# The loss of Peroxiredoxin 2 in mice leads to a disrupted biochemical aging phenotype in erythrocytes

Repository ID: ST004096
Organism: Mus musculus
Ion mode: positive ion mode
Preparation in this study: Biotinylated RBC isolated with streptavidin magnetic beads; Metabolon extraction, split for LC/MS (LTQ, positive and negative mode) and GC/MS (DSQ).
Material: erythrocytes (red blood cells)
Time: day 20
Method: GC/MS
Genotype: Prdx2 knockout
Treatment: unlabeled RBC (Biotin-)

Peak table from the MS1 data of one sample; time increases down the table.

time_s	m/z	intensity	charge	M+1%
608	102.2	6.9e4	-	-
608	191.1	9.8e4	-	-
610	69.3	7.8e4	-	-
610	193.1	6.9e4	-	-
610	157.1	2.6e5	1	16
610	256.3	2.2e5	-	-
610	142.2	1.5e5	-	-
610	257.1	8.9e4	-	-
611	157.3	1.1e5	-	-
611	74.1	9.7e4	-	-
611	69.9	6.8e4	-	-
611	72.6	2.1e5	-	-
611	281.0	8.3e4	-	-
612	206.2	9.1e4	-	-
612	217.1	7.4e4	-	-
615	133.1	7.0e4	-	-
615	206.7	2.3e5	-	-
615	146.5	1.5e5	-	-
616	191.0	7.7e4	-	-
617	204.4	6.6e4	-	-
617	208.8	7.4e4	-	-
618	206.5	1.5e5	-	-
618	221.2	7.1e4	-	-
619	96.2	7.8e4	-	-
619	72.3	8.5e4	-	-
620	217.3	1.1e5	-	-
620	286.3	7.8e4	-	-
620	115.1	7.1e4	-	-
620	149.1	6.9e4	-	-
620	69.1	6.5e4	-	-
620	75.1	2.3e5	-	-
620	285.2	1.3e5	-	-
620	117.1	1.3e5	-	-
620	148.1	1.0e5	-	-
620	281.1	9.7e4	-	-
620	129.0	8.8e4	-	-
620	191.2	8.5e4	-	-
621	116.6	9.6e4	-	-
621	55.2	6.5e4	-	-
622	133.1	6.5e4	-	-
622	86.2	6.6e4	-	-
623	132.7	6.2e4	-	-
624	193.1	6.3e4	-	-
625	406.2	8.1e4	1	31
625	327.1	2.2e5	1	24
625	405.1	1.3e5	-	-
625	156.2	8.1e4	-	-
625	326.2	6.9e4	-	-
625	74.2	8.4e4	-	-
625	280.9	7.0e4	-	-
627	146.4	7.3e4	-	-
627	149.1	1.0e5	-	-
627	264.3	1.0e5	-	-
628	265.2	1.2e5	-	-
628	86.2	8.2e4	-	-
628	74.0	6.6e4	-	-
630	133.0	7.1e4	-	-
631	188.1	2.5e5	-	-
631	428.2	1.6e5	-	-
631	518.3	1.4e5	-	-
631	174.2	1.2e5	-	-
631	429.2	1.1e5	1	38
631	519.3	8.4e4	1	25
631	72.2	2.4e5	-	-
631	100.0	6.7e4	-	-
631	146.6	1.7e5	-	-
631	189.1	7.5e4	-	-
631	130.3	7.3e4	-	-
632	100.3	7.1e4	-	-
632	204.6	6.3e4	-	-
632	217.1	8.9e4	-	-
635	191.1	1.1e5	-	-
635	217.3	7.3e4	-	-
636	79.0	1.1e5	-	-
637	105.1	2.4e5	-	-
637	133.0	2.2e5	-	-
637	104.2	1.8e5	-	-
637	69.1	1.6e5	-	-
637	77.1	1.3e5	-	-
637	106.1	9.4e4	-	-
637	103.2	9.1e4	-	-
637	115.1	7.7e4	-	-
637	89.3	7.1e4	-	-
637	133.3	2.6e5	-	-
637	90.3	2.2e5	-	-
637	206.7	2.0e5	-	-
637	71.1	1.7e5	-	-
637	55.1	1.7e5	-	-
637	78.1	1.6e5	-	-
637	64.9	1.2e5	-	-
637	117.2	1.0e5	-	-
637	134.3	9.3e4	-	-
637	119.1	9.1e4	-	-
637	56.1	9.1e4	-	-
637	132.3	6.5e4	-	-
637	74.2	6.3e4	-	-
637	148.1	6.3e4	-	-
638	75.2	1.2e5	-	-
641	209.1	1.0e5	-	-
641	209.3	7.1e4	-	-
